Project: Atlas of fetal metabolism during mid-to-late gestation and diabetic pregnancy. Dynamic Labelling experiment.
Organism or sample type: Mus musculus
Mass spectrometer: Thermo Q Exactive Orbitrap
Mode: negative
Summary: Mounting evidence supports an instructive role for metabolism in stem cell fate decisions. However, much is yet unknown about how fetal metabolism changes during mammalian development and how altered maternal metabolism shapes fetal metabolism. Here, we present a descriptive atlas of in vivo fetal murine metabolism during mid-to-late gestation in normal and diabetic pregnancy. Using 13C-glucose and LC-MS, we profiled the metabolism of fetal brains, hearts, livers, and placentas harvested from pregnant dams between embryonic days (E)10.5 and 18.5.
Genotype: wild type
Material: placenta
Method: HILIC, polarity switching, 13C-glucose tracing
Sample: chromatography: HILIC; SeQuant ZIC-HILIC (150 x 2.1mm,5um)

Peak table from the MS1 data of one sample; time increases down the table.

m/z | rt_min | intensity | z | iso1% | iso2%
136.9898 | 9.32 | 1.9e4 | - | - | -
440.9488 | 9.32 | 1.9e4 | - | - | -
566.9136 | 9.32 | 1.8e4 | - | - | -
126.4973 | 9.32 | 1.8e4 | - | - | -
390.9794 | 9.32 | 1.7e4 | - | - | -
277.1830 | 9.32 | 1.4e4 | - | - | -
317.0976 | 9.38 | 2.0e5 | - | - | -
261.0716 | 9.38 | 6.4e4 | - | - | -
605.1908 | 9.38 | 5.7e4 | - | - | -
271.9989 | 9.38 | 5.5e4 | - | - | -
243.0610 | 9.38 | 4.5e4 | - | - | -
593.9130 | 9.38 | 4.1e4 | - | - | -
685.8824 | 9.38 | 2.0e4 | - | - | -
347.0577 | 9.38 | 1.6e4 | - | - | -
162.0657 | 9.38 | 1.5e4 | - | - | -
290.0281 | 9.38 | 1.1e4 | - | - | -
240.1421 | 9.38 | 9.9e3 | - | - | -
687.1936 | 9.44 | 1.1e5 | 1 | 26 | -
73.9136 | 9.44 | 6.9e4 | - | - | -
545.1697 | 9.44 | 4.8e4 | - | - | -
288.0826 | 9.44 | 4.8e4 | - | - | -
763.1876 | 9.44 | 4.7e4 | - | - | -
587.1802 | 9.44 | 4.4e4 | - | - | -
304.8997 | 9.44 | 2.8e4 | - | - | -
307.9938 | 9.44 | 2.0e4 | - | - | -
785.1704 | 9.44 | 2.0e4 | - | - | -
171.9588 | 9.44 | 1.9e4 | - | - | -
73.9125 | 9.44 | 1.9e4 | - | - | -
709.1751 | 9.44 | 1.8e4 | - | - | -
807.1516 | 9.44 | 1.6e4 | - | - | -
74.0251 | 9.44 | 1.5e4 | - | - | -
220.9171 | 9.44 | 1.4e4 | - | - | -
258.9908 | 9.49 | 7.0e4 | - | - | -
113.0228 | 9.49 | 5.7e4 | - | - | -
244.9045 | 9.49 | 4.9e4 | - | - | -
567.1515 | 9.49 | 4.5e4 | 1 | 29 | -
216.9329 | 9.49 | 3.9e4 | - | - | -
110.9684 | 9.49 | 3.6e4 | - | - | -
991.6873 | 9.49 | 3.5e4 | - | - | -
589.1332 | 9.49 | 3.1e4 | - | - | -
